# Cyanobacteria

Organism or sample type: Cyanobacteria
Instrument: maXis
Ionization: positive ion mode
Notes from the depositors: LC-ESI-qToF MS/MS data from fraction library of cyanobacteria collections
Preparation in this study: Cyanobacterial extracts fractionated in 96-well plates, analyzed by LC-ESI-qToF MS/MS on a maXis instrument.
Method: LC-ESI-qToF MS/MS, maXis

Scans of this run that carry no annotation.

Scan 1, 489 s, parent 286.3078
286.3098 <100>, 243.2311 <46>, 261.2438 <13>, 284.2954 <9>, 244.2341 <7>
226.2204 <6>, 284.3289 <5>, 242.7696 <4>, 268.3015 <4>, 103.0813 <4>
244.2632 <4>, 262.2419 <4>, 105.9421 <4>, 121.8979 <3>, 279.2541 <3>
241.1232 <3>, 254.0615 <3>, 258.2554 <3>, 125.1307 <3>, 123.0871 <3>
141.0608 <3>, 162.9526 <3>

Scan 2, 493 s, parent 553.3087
553.3149 <100>, 226.9513 <6>, 231.0748 <6>, 300.2043 <6>, 519.8523 <6>
175.1482 <6>, 224.1290 <6>, 287.1460 <6>, 337.2224 <6>, 208.1115 <5>
111.0484 <5>, 441.3519 <5>, 484.3164 <5>, 227.1296 <5>, 530.5081 <5>
469.0992 <5>, 545.5205 <5>, 314.2827 <5>, 520.8644 <5>, 340.1554 <4>
441.1898 <4>, 447.1013 <4>

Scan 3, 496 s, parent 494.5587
494.5646 <100>, 288.9214 <27>, 226.9485 <11>, 385.2375 <10>, 224.9553 <10>
465.8650 <9>, 305.8329 <9>, 491.8160 <8>, 369.3083 <8>, 216.8734 <8>
470.7563 <8>, 304.6892 <8>, 393.3242 <7>, 411.1807 <7>, 343.2528 <7>
137.0328 <7>, 220.9327 <7>, 474.8446 <7>, 242.2774 <6>, 428.8853 <6>
270.3120 <6>

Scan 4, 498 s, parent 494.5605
494.5653 <100>, 226.9530 <12>, 288.9283 <11>, 356.9070 <7>, 450.3218 <7>
159.0248 <7>, 242.2878 <7>, 464.1228 <7>, 163.0647 <7>, 492.5640 <7>
296.1851 <6>, 454.8429 <6>, 272.9335 <6>, 318.1750 <6>, 385.1849 <6>
158.9596 <6>, 270.8699 <6>, 170.0513 <6>, 441.4235 <6>, 491.3286 <6>
208.1433 <5>, 241.1947 <5>

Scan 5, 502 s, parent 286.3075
286.3112 <100>, 284.2918 <16>, 220.9417 <7>, 284.3296 <6>, 262.7547 <5>
214.1945 <4>, 261.8299 <4>, 264.2307 <4>, 266.1228 <4>, 144.1043 <3>
217.0284 <3>, 243.8686 <3>, 246.0984 <3>, 265.1727 <3>, 284.1667 <3>
284.2640 <3>, 116.1076 <3>, 89.0600 <3>, 123.9851 <3>, 266.0547 <3>
268.3024 <3>, 156.1101 <3>

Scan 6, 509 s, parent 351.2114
237.1097 <100>, 207.1361 <75>, 149.0945 <73>, 137.0581 <59>, 121.0598 <39>
251.1262 <29>, 122.0695 <27>, 153.0512 <26>, 206.1268 <26>, 193.1170 <21>
111.0036 <19>, 235.1305 <18>, 238.1143 <17>, 177.0885 <16>, 138.0607 <14>
107.0485 <14>, 178.0962 <11>, 109.0739 <10>, 305.2094 <9>, 133.9524 <9>
164.1233 <9>, 165.9021 <9>

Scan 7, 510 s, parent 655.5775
339.2849 <100>, 340.2903 <33>, 351.2134 <12>, 653.3159 <12>, 341.2874 <10>
296.9282 <10>, 586.8014 <9>, 653.3978 <9>, 611.0345 <9>, 282.9038 <8>
434.2625 <8>, 112.9140 <8>, 399.2095 <8>, 339.1902 <8>, 252.8771 <7>
338.1148 <7>, 546.7857 <7>, 323.2202 <7>, 485.9032 <7>, 288.1046 <7>
512.2233 <6>, 226.9559 <6>

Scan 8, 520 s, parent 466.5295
466.5320 <100>, 464.3119 <12>, 382.3056 <11>, 163.1661 <9>, 350.3849 <8>
407.2677 <8>, 269.1955 <7>, 242.2816 <7>, 263.1287 <7>, 270.3098 <7>
152.0424 <7>, 359.1767 <7>, 280.3092 <6>, 354.2307 <6>, 151.0700 <6>
238.1111 <6>, 361.2347 <6>, 363.2493 <6>, 323.8533 <6>, 369.2426 <6>
409.1490 <6>, 429.3008 <6>

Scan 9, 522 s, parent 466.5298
466.5327 <100>, 464.3127 <50>, 382.3076 <9>, 336.2767 <7>, 242.2832 <7>
128.1120 <6>, 402.3344 <6>, 353.2247 <6>, 129.1103 <6>, 313.1866 <6>
463.2696 <5>, 110.0963 <5>, 324.2258 <5>, 279.0182 <5>, 404.3258 <5>
463.3740 <5>, 307.1804 <5>, 312.2893 <5>, 260.9129 <5>, 303.7413 <5>
387.2623 <5>, 410.9097 <5>

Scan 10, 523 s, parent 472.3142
472.3196 <100>, 208.0800 <5>, 369.1473 <5>, 273.1635 <5>, 213.1010 <5>
338.1659 <4>, 397.3867 <4>, 344.7285 <4>, 359.1430 <4>, 359.2260 <4>
197.0455 <4>, 221.2047 <4>, 458.2686 <4>

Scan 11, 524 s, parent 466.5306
466.5354 <100>, 128.1073 <16>, 402.3390 <11>, 403.3478 <11>, 294.2257 <9>
464.3168 <8>, 136.1234 <7>, 442.1711 <7>, 369.2162 <7>, 382.3232 <7>
111.0044 <7>, 151.1557 <7>, 166.0328 <7>, 331.2136 <6>, 167.9148 <6>
313.2818 <6>, 127.1442 <6>, 301.2171 <6>, 443.1555 <6>, 334.2222 <6>
432.3861 <6>, 113.9714 <6>

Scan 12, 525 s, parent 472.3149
472.3179 <100>, 299.0338 <6>, 431.1752 <6>, 176.0871 <6>, 453.2865 <5>
350.0168 <5>, 460.0939 <5>, 54.0016 <5>, 469.3887 <5>, 436.3342 <5>
405.1670 <5>, 350.1285 <4>, 384.2149 <4>, 451.1498 <4>, 264.9235 <4>

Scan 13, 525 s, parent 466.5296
466.5351 <100>, 402.3415 <17>, 403.3338 <9>, 464.3109 <9>, 275.2346 <8>
253.1114 <7>, 384.6635 <7>, 443.1727 <7>, 389.3409 <6>, 463.7844 <6>
384.3241 <6>, 464.3930 <6>, 417.9744 <6>, 435.3083 <6>, 442.1931 <6>
168.9272 <5>, 439.2567 <5>, 446.8285 <5>, 165.1266 <5>, 209.1176 <5>
463.0734 <5>, 191.1031 <5>

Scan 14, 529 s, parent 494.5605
494.5641 <100>, 288.9253 <10>, 183.0912 <5>, 442.4397 <5>, 375.2970 <5>
390.1734 <5>, 411.0068 <5>, 424.9023 <5>, 251.1147 <5>, 270.3170 <4>
304.8939 <4>, 442.5318 <4>, 133.0857 <4>, 271.3218 <4>, 382.8392 <4>
320.8814 <4>, 263.1677 <4>, 356.9708 <4>, 492.2349 <4>, 479.2377 <4>
479.3510 <4>, 283.1481 <4>

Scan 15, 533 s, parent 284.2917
284.2955 <100>, 135.1203 <9>, 247.2415 <8>, 268.2957 <6>, 153.1282 <5>
177.1652 <5>, 163.1489 <5>, 265.2511 <4>, 111.0842 <4>, 209.1982 <4>
167.1455 <4>, 228.1597 <4>, 121.1043 <4>, 185.1513 <4>, 195.1761 <4>
168.1497 <4>, 247.1109 <4>, 205.1972 <4>, 101.0643 <3>, 109.1008 <3>
181.1635 <3>, 266.2465 <3>

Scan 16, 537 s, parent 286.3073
286.3110 <100>, 284.2965 <13>, 269.1074 <6>, 135.0137 <6>, 175.0850 <6>
116.0689 <6>, 64.9441 <5>, 134.0376 <5>, 220.9058 <5>, 177.0074 <5>
105.0288 <5>, 220.9367 <5>, 266.2558 <4>, 202.7758 <4>, 240.2343 <4>
207.1339 <4>, 268.3018 <4>

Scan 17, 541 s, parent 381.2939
381.2972 <100>, 109.1019 <20>, 110.1042 <7>, 326.3330 <6>, 345.3201 <6>
322.8666 <6>, 317.1682 <6>, 191.1005 <5>, 236.1814 <5>, 378.2985 <5>
357.1945 <5>, 301.2056 <5>, 315.1375 <5>, 346.2269 <5>, 366.3741 <5>
378.4107 <5>, 277.1774 <5>, 214.2531 <5>, 295.1895 <5>, 311.1414 <4>
157.0141 <4>, 243.9436 <4>

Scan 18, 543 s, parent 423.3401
423.3427 <100>, 421.2433 <8>, 296.2090 <8>, 363.2994 <7>, 176.0925 <7>
212.9271 <7>, 226.9442 <7>, 382.3259 <7>, 267.0816 <7>, 206.1561 <6>
355.2359 <6>, 385.1790 <6>, 373.9380 <6>, 97.0603 <6>, 288.9195 <6>
403.7747 <6>, 421.1494 <6>, 313.2048 <6>, 278.1553 <6>, 108.0809 <6>
421.2923 <6>, 282.2753 <6>

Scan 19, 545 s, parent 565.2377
565.2421 <100>, 226.9505 <27>, 235.1324 <24>, 522.2641 <17>, 537.2418 <16>
237.1454 <14>, 185.0970 <13>, 380.9921 <13>, 563.3951 <12>, 189.0538 <12>
494.2276 <12>, 503.2462 <12>, 466.5451 <12>, 511.2554 <12>, 521.1916 <12>
448.2228 <11>, 256.2674 <11>, 291.1519 <11>, 230.1533 <10>, 434.2333 <10>
475.2533 <10>, 493.2549 <10>

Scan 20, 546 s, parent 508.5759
508.5795 <100>, 506.2921 <13>, 341.1950 <12>, 270.3199 <11>, 181.0696 <10>
506.4219 <10>, 219.1353 <9>, 257.3006 <9>, 304.8920 <9>, 495.2413 <9>
465.2808 <9>, 179.0672 <9>, 285.2781 <8>, 393.3082 <8>, 434.3165 <8>
331.3116 <8>, 356.9032 <8>, 277.1439 <8>, 443.2060 <8>, 206.1473 <7>

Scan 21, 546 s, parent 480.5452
480.5502 <100>, 140.0693 <11>, 162.9478 <8>, 478.3279 <8>, 319.8416 <7>
242.2757 <7>, 354.2506 <6>, 238.0224 <6>, 443.2228 <6>, 463.8228 <6>
307.2017 <6>, 302.9688 <6>, 220.9386 <5>, 462.3456 <5>, 258.2813 <5>
168.0702 <4>

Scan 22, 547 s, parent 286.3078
286.3097 <100>, 284.3343 <13>, 268.3056 <9>, 218.0001 <8>, 277.1674 <7>
96.9251 <7>, 268.1753 <7>, 131.0873 <7>, 258.9375 <7>, 284.2926 <6>
97.0995 <6>, 220.9299 <6>, 216.1474 <5>, 247.0892 <5>

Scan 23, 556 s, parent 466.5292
466.5341 <100>, 290.2632 <4>, 449.2244 <3>, 120.0903 <3>, 226.9546 <3>
385.1941 <3>, 417.1365 <3>, 209.9008 <3>, 448.3561 <3>, 186.8907 <3>
451.3397 <3>, 262.9206 <3>, 382.1815 <3>, 463.2747 <3>, 200.0763 <2>
335.3035 <2>, 380.1887 <2>, 463.8011 <2>, 109.9984 <2>, 210.0968 <2>
267.0162 <2>, 438.3353 <2>

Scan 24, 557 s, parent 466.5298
466.5354 <100>, 463.7745 <4>, 230.0600 <4>, 421.3616 <3>, 125.0198 <3>
336.1824 <3>, 117.0551 <3>, 242.2867 <3>, 403.8226 <3>, 390.2720 <3>
464.3048 <3>, 401.2518 <3>, 314.0821 <3>, 353.2922 <3>, 464.2747 <3>
410.7047 <2>, 226.9495 <2>, 351.8507 <2>, 283.1785 <2>, 311.1833 <2>
398.8965 <2>, 433.3346 <2>

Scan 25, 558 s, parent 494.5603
494.5669 <100>, 226.9521 <10>, 288.9221 <10>, 492.5523 <6>, 270.3167 <5>
348.0656 <4>, 375.7949 <3>, 343.1903 <3>, 220.9388 <3>, 361.3340 <3>
153.0454 <3>, 278.1952 <3>, 458.2823 <3>, 113.0706 <2>, 201.1306 <2>
428.7373 <2>, 400.2055 <2>, 298.2432 <2>, 202.1194 <2>, 289.9417 <2>
386.2459 <2>, 430.9277 <2>

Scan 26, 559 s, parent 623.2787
545.2558 <100>, 605.2692 <89>, 546.2585 <86>, 573.2450 <73>, 574.2488 <70>
514.2304 <49>, 487.2177 <47>, 504.2524 <46>, 606.2845 <46>, 420.8817 <40>
564.2838 <39>, 486.2146 <38>, 301.2228 <37>, 486.2986 <37>, 477.2238 <36>
146.0241 <35>, 211.0962 <34>, 306.1812 <34>, 329.8396 <34>, 591.2738 <32>
558.2211 <32>, 370.1847 <31>

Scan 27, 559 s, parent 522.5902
522.5960 <100>, 520.5813 <9>, 461.9569 <8>, 127.1445 <7>, 184.8944 <7>
479.2894 <7>, 249.1483 <6>, 301.7168 <6>, 453.1598 <6>, 339.1734 <5>
421.3047 <5>, 451.3700 <5>, 291.1593 <5>, 263.1681 <5>, 405.8485 <5>
173.1557 <5>, 226.8034 <5>, 270.3121 <5>, 272.3228 <5>, 320.8676 <5>
464.2648 <5>, 138.0596 <4>

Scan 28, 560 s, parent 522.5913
522.5974 <100>, 270.3136 <16>, 184.1969 <7>, 207.0970 <7>, 228.9659 <7>
208.1003 <7>, 388.8417 <6>, 135.1157 <6>, 267.1140 <6>, 193.0887 <6>
173.1530 <5>, 270.3380 <5>, 305.1131 <5>, 303.2531 <5>, 388.1837 <5>
427.4691 <5>, 439.3569 <5>, 472.8480 <5>, 507.3764 <5>, 508.2821 <5>
438.0394 <5>

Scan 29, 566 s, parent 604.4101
604.4128 <100>, 464.9032 <10>, 370.2263 <9>, 226.9519 <9>, 492.2942 <8>
330.9350 <8>, 334.2442 <8>, 511.8362 <7>, 354.3030 <7>, 576.2124 <7>
601.4084 <7>, 264.1273 <7>, 306.8356 <7>, 411.1925 <7>, 221.0746 <6>
223.8553 <6>, 471.2914 <6>, 601.4880 <6>, 250.0029 <6>, 279.2146 <6>
397.8352 <6>, 403.8583 <6>

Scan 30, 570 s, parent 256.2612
256.2640 <100>, 210.1636 <11>, 156.9892 <11>, 157.0889 <10>, 238.2684 <10>
224.9376 <9>, 156.9593 <9>, 196.0919 <9>, 238.2469 <9>, 173.8949 <9>
121.1022 <9>, 163.0268 <8>, 214.9236 <8>, 231.0512 <8>, 143.0889 <7>
135.1089 <7>, 181.0565 <7>, 189.1609 <7>, 173.9684 <7>, 144.0998 <7>
144.9466 <6>

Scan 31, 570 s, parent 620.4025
620.4115 <100>, 263.1230 <14>, 81.9705 <10>, 617.4395 <10>, 575.3488 <10>
483.2804 <9>, 618.4233 <9>, 158.9658 <9>, 414.9580 <9>, 276.1251 <8>
485.2025 <8>, 293.1386 <8>, 361.3379 <8>, 471.1021 <8>, 226.9563 <8>
575.9841 <8>, 230.9332 <7>, 617.5203 <7>, 140.0657 <7>, 365.1831 <7>
601.3996 <7>, 251.1151 <7>

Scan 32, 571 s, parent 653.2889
653.2953 <100>, 620.4091 <20>, 549.2767 <17>, 466.2374 <15>, 503.2389 <14>
566.2882 <14>, 649.4363 <14>, 575.2682 <14>, 635.2883 <14>, 465.2282 <14>
521.2970 <13>, 541.7872 <13>, 407.2139 <12>, 621.4421 <12>, 467.2337 <12>
270.1045 <11>, 107.9672 <11>, 266.1720 <11>, 628.1812 <10>, 294.9400 <10>
385.2455 <10>, 380.8959 <10>

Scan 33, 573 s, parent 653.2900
653.2975 <100>, 549.2821 <13>, 422.2452 <11>, 635.2795 <10>, 566.2910 <9>
565.2914 <9>, 466.2332 <9>, 567.2898 <8>, 465.2267 <8>, 550.2863 <7>
522.2996 <6>, 594.2753 <6>, 521.2917 <6>, 421.2414 <6>, 551.2745 <6>
576.2733 <5>, 575.2656 <5>, 552.2642 <5>, 492.2262 <5>, 492.2622 <5>
504.2492 <5>, 636.2869 <5>

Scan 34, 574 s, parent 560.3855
560.3920 <100>, 288.9232 <14>, 226.9523 <13>, 424.9085 <9>, 140.0470 <9>
222.9339 <8>, 542.2880 <8>, 277.1114 <7>, 525.3347 <7>, 180.0968 <7>
307.2337 <7>, 503.6954 <7>, 216.9323 <6>, 263.1199 <6>, 430.9142 <6>
222.1532 <6>, 358.1379 <6>, 167.0912 <6>, 231.1178 <6>, 514.3837 <6>
226.9864 <6>, 330.8452 <6>

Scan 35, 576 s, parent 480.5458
480.5501 <100>, 350.9074 <10>, 379.8209 <9>, 228.2711 <8>, 349.3140 <8>
139.0597 <8>, 207.1372 <7>, 179.1580 <7>, 258.2849 <7>, 447.0854 <7>
254.2942 <6>, 445.2699 <6>

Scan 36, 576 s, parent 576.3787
576.3872 <100>, 574.3933 <15>, 154.9590 <12>, 573.3941 <12>, 371.1553 <11>
298.1607 <11>, 439.7660 <11>, 486.3513 <11>, 362.9204 <10>, 346.7824 <10>
232.1321 <10>, 573.8689 <10>, 220.9329 <9>, 295.1826 <9>, 504.8880 <9>
549.2734 <9>, 565.3705 <9>, 574.2901 <9>, 287.1636 <8>, 462.2521 <8>
207.0914 <8>, 431.2706 <8>

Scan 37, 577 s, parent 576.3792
576.3873 <100>, 226.9443 <9>, 442.8653 <9>, 191.1803 <9>, 320.8569 <6>
403.2632 <6>, 282.7034 <6>, 559.4346 <6>, 314.7491 <6>, 377.2813 <6>
565.8957 <6>, 474.2728 <6>, 513.1115 <6>, 398.8007 <5>, 427.2636 <5>
439.2570 <5>, 511.3328 <5>, 207.0971 <5>, 377.2152 <5>, 249.1766 <5>
288.9296 <5>, 291.1898 <5>

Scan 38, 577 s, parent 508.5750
508.5803 <100>, 506.3397 <13>, 371.1795 <8>, 237.0598 <8>, 406.7830 <8>
453.8250 <8>, 302.9865 <8>, 370.3264 <8>, 185.8859 <7>, 222.1590 <7>
288.9195 <7>, 209.0458 <7>, 408.8000 <7>, 310.3066 <7>, 411.4836 <7>
270.3203 <7>, 306.9406 <6>, 463.3007 <6>, 506.5524 <6>

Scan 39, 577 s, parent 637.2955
637.3010 <100>, 559.2714 <34>, 619.2913 <20>, 226.9542 <13>, 587.2642 <13>
549.2806 <12>, 560.2725 <12>, 573.2438 <10>, 620.2919 <9>, 531.2399 <9>
362.9228 <8>, 588.2705 <8>, 561.2887 <8>, 545.2551 <7>, 460.2287 <7>
430.9207 <6>, 503.2496 <6>, 560.3196 <6>, 158.9641 <6>, 458.2439 <6>
634.4504 <6>, 591.2600 <5>

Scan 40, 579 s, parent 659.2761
659.2842 <100>, 599.2639 <19>, 627.2527 <18>, 641.2745 <14>, 253.1463 <11>
315.1938 <10>, 600.2632 <10>, 381.2295 <10>, 626.9246 <9>, 657.3731 <9>
235.1397 <9>, 557.2668 <9>, 457.1964 <8>, 526.1959 <8>, 559.2742 <8>
188.1441 <8>, 527.2007 <8>, 583.3752 <7>, 515.2226 <7>, 539.2214 <7>
617.3218 <7>, 388.8622 <7>

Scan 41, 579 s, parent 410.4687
410.4710 <100>, 371.1624 <26>, 344.1380 <16>, 249.2266 <10>, 320.2939 <9>
322.9665 <8>, 361.8180 <8>, 273.1967 <8>, 171.0023 <8>, 211.1423 <8>
311.2148 <8>, 343.1348 <7>

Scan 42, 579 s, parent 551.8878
551.8830 <100>, 257.1444 <64>, 526.4929 <63>, 298.1605 <53>, 507.8470 <53>
224.0460 <51>, 227.9614 <49>, 346.7970 <49>, 207.0998 <48>, 510.5544 <46>
272.2044 <45>, 518.3616 <45>, 518.8374 <45>, 193.0748 <44>, 399.2018 <44>
502.3336 <44>, 301.2191 <43>, 543.8799 <43>, 288.9227 <40>, 290.1855 <40>
311.2956 <40>, 317.1963 <40>

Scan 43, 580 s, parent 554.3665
554.3733 <100>, 551.3553 <15>, 288.9360 <12>, 210.1286 <11>, 523.8980 <10>
383.2480 <10>, 515.3351 <9>, 226.9593 <8>, 314.7487 <8>, 538.5448 <8>
115.1128 <8>, 342.1917 <8>, 542.8799 <8>, 552.3444 <8>, 101.0602 <8>
531.8658 <8>, 552.5793 <8>, 420.8835 <7>, 545.6743 <7>, 337.2519 <7>
354.8912 <7>, 418.0961 <7>

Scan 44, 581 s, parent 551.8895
551.8956 <100>, 105.0716 <69>, 264.0690 <63>, 117.9609 <60>, 543.8860 <57>
406.1606 <54>, 510.7743 <53>, 292.9576 <52>, 334.1932 <51>, 516.7905 <51>
220.9355 <48>, 347.2823 <47>, 266.2787 <46>, 541.8281 <46>, 187.1111 <45>
513.3632 <45>, 263.1645 <44>, 353.1766 <44>, 360.8911 <43>, 543.0700 <43>
144.0614 <41>, 233.0937 <40>

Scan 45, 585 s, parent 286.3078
286.3090 <100>, 229.2176 <10>, 136.1187 <7>, 227.2015 <7>, 133.0511 <6>
143.1052 <6>, 169.1597 <6>, 236.9795 <6>, 89.0599 <6>, 210.8905 <6>
201.1822 <5>, 135.1131 <5>, 153.1213 <5>, 180.0107 <5>, 136.1582 <5>
167.1446 <5>, 247.2606 <5>, 262.8964 <5>, 284.2886 <5>

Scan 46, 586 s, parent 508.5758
508.5798 <100>, 505.3305 <12>, 256.3022 <8>, 373.2156 <7>, 186.0862 <7>
252.1812 <7>, 430.3736 <6>, 506.4391 <6>, 329.2406 <6>, 459.2101 <6>
320.6815 <5>, 294.3210 <5>, 129.9935 <5>, 226.9523 <4>, 441.1512 <4>
458.9245 <4>, 342.8320 <4>, 499.3759 <4>, 254.2550 <4>, 282.3181 <4>
444.1358 <4>, 308.8880 <4>

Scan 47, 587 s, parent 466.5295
466.5334 <100>, 329.2478 <13>, 425.2748 <5>, 428.2877 <4>, 143.8966 <4>
242.2859 <4>, 161.1191 <4>, 365.2129 <4>, 401.9691 <4>, 226.9439 <4>
325.2228 <3>, 359.2487 <3>, 461.4603 <3>, 135.0022 <3>, 329.1746 <3>
423.2630 <2>, 214.2557 <2>

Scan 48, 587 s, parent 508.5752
508.5801 <100>, 226.9497 <10>, 285.0798 <7>, 256.3002 <7>, 135.0045 <6>
137.1142 <6>, 465.7744 <6>, 282.3151 <5>, 379.3938 <5>, 346.7893 <5>
184.8860 <5>, 318.7891 <5>, 413.2635 <5>, 266.2852 <5>, 308.7974 <5>
486.8289 <5>, 188.1112 <5>, 444.1908 <5>, 460.1661 <5>, 481.2521 <5>
506.5283 <5>, 444.8200 <4>

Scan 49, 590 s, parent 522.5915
522.5973 <100>, 184.8868 <6>, 488.3356 <5>, 375.6867 <4>, 265.1762 <4>
261.1416 <4>, 270.3201 <4>, 235.0970 <4>, 506.5329 <3>, 202.8980 <3>
397.4903 <3>, 489.3389 <3>, 377.3314 <3>, 453.4010 <3>, 320.8595 <3>
208.1319 <3>, 321.8769 <3>, 488.8232 <3>, 520.3613 <3>, 220.9269 <3>
388.8543 <3>, 455.3128 <3>

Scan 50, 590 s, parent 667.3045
667.3124 <100>, 566.2877 <22>, 551.2684 <22>, 575.2670 <21>, 466.2315 <20>
503.2502 <20>, 549.2851 <20>, 226.9514 <20>, 522.2987 <13>, 649.2894 <12>
594.2802 <11>, 422.2457 <11>, 567.2947 <11>, 577.2798 <10>, 311.3006 <10>
421.2397 <9>, 650.2991 <9>, 593.2766 <8>, 420.2188 <8>, 214.0870 <8>
551.3037 <8>, 504.2531 <8>

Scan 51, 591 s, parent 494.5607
494.5667 <100>, 492.5504 <7>, 226.9514 <6>, 477.3860 <4>, 270.3114 <4>
220.9387 <3>, 288.9260 <2>, 185.8966 <2>, 492.8694 <2>, 423.2097 <2>
362.9394 <2>, 399.2813 <2>, 406.9232 <2>, 277.9031 <2>, 449.1363 <2>
242.2815 <2>, 447.7670 <2>, 298.3461 <2>, 309.2489 <2>, 278.1785 <2>
195.0956 <2>, 333.3030 <2>

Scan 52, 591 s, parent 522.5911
522.5953 <100>, 270.3147 <14>, 488.8553 <4>, 520.5858 <4>, 489.3701 <3>
130.1662 <3>, 301.1881 <3>, 366.3815 <3>, 464.8451 <3>, 221.1517 <3>
411.2896 <3>, 475.4301 <3>, 299.3229 <3>, 271.3253 <3>, 357.1440 <3>
224.1324 <3>, 394.0862 <3>, 489.4846 <3>, 226.9441 <2>, 226.9651 <2>
184.8997 <2>, 320.8676 <2>

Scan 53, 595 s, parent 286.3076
286.3100 <100>, 284.2959 <32>, 241.0374 <6>, 131.0121 <6>, 56.9791 <5>
178.9716 <5>, 121.1000 <5>, 268.2992 <5>, 158.9623 <5>, 159.1379 <5>
235.2436 <5>, 47.9883 <5>, 207.1029 <5>, 243.2356 <5>, 243.8908 <5>
125.0377 <4>

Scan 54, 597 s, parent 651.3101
651.3182 <100>, 559.2684 <30>, 560.2774 <16>, 587.2652 <12>, 503.2501 <8>
579.2914 <7>, 633.3083 <6>, 549.2842 <5>, 561.2772 <5>, 485.2319 <5>
521.2559 <4>, 577.2653 <4>, 263.1196 <4>, 422.2406 <4>, 649.4572 <4>
634.3104 <4>, 504.2462 <4>, 562.2740 <4>, 647.4385 <4>, 447.9210 <4>
473.2367 <4>, 580.2941 <4>

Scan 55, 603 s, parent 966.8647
494.5646 <100>, 495.3043 <45>, 495.5685 <43>, 496.5700 <20>, 496.3038 <16>
226.9502 <11>, 432.9153 <9>, 362.9321 <9>, 966.8784 <8>, 494.4968 <7>
178.9657 <7>, 811.5331 <6>, 243.9335 <5>, 498.9040 <5>, 207.1022 <5>
479.3153 <5>, 679.4932 <5>, 536.3391 <5>, 634.9144 <5>, 497.5628 <5>
158.9593 <5>, 288.9355 <5>

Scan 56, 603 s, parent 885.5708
495.2996 <100>, 494.5646 <41>, 413.2662 <23>, 496.3015 <23>, 495.5678 <18>
410.4700 <15>, 226.9502 <8>, 259.9720 <7>, 496.5692 <7>, 497.3014 <7>
301.1377 <6>, 158.9639 <6>, 365.8857 <6>, 654.7854 <6>, 881.6009 <6>
363.2757 <6>, 227.9518 <6>, 252.8767 <6>, 786.0376 <5>, 483.5456 <5>
525.1275 <5>, 302.1481 <5>

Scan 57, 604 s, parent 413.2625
413.2657 <100>, 410.4711 <20>, 411.4720 <13>, 109.1027 <8>, 411.3032 <8>
395.3661 <5>, 411.1921 <4>, 371.9623 <4>, 301.1439 <4>, 158.9644 <4>
145.0996 <4>, 295.0487 <4>, 109.0592 <4>, 371.1650 <4>, 135.1154 <4>
274.2332 <4>, 159.1180 <3>, 370.2298 <3>, 127.1105 <3>, 204.7838 <3>
366.0763 <3>, 171.0038 <3>

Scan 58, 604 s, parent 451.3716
451.3779 <100>, 413.2636 <29>, 414.2642 <21>, 385.1744 <13>, 448.3306 <11>
317.1073 <10>, 448.2674 <9>, 449.3423 <9>, 196.1973 <9>, 385.2408 <9>
209.1777 <8>, 197.0594 <8>, 178.0965 <8>, 371.1554 <8>, 149.0203 <8>
237.2308 <8>, 289.9513 <8>, 333.0664 <7>, 386.1981 <7>, 157.0885 <7>
262.9546 <7>, 407.3360 <7>

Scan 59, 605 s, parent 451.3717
451.3773 <100>, 413.2678 <8>, 108.9473 <6>, 386.2028 <5>, 252.9122 <5>
329.1822 <5>, 226.9580 <5>, 413.3403 <5>, 237.0842 <4>, 448.3736 <4>
290.9556 <4>, 324.3914 <4>, 385.1741 <4>, 408.2208 <4>, 147.1128 <4>
449.3263 <4>, 197.1101 <4>, 338.8327 <4>, 414.2664 <4>

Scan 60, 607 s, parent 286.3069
284.2951 <100>, 286.3102 <29>, 268.3004 <5>, 157.0887 <4>, 168.9840 <4>
165.1062 <4>, 157.1436 <4>, 284.1636 <4>, 261.9073 <4>, 283.0411 <3>
281.2464 <3>, 98.9848 <3>, 159.1553 <3>, 216.9143 <3>, 243.8843 <3>

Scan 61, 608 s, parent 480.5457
480.5506 <100>, 124.8285 <6>, 135.1179 <6>, 123.0453 <5>, 256.3058 <5>
351.8506 <5>, 306.8253 <5>, 220.1379 <5>, 276.9717 <5>, 364.3200 <5>
235.1243 <4>, 254.2840 <4>, 427.5018 <4>, 255.2824 <4>, 371.1535 <4>
478.2584 <4>, 464.5259 <4>, 240.2685 <4>, 284.8449 <4>, 267.2082 <4>

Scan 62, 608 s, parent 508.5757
508.5816 <100>, 371.1632 <9>, 256.2974 <7>, 270.3183 <7>, 395.7348 <5>
403.0950 <5>, 139.0736 <5>, 184.8861 <4>, 197.0429 <4>, 257.3035 <4>
462.1447 <4>, 133.0880 <4>, 308.8920 <4>, 502.4672 <4>, 456.8305 <4>
491.5334 <3>, 236.9309 <3>, 298.3288 <3>, 294.1133 <3>, 306.9007 <3>
378.3406 <3>, 393.3398 <3>

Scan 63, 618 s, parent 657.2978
657.3046 <100>, 469.1874 <14>, 524.8135 <14>, 232.1316 <12>, 120.0881 <11>
357.2225 <9>, 655.4736 <9>, 203.9136 <8>, 522.6279 <8>, 530.3433 <8>
494.5808 <8>, 612.9243 <8>, 586.3083 <8>, 277.1801 <8>, 474.8917 <8>
481.1995 <8>, 226.9525 <8>, 415.0421 <8>, 617.4645 <8>, 321.2093 <7>
385.1862 <7>, 583.2687 <7>
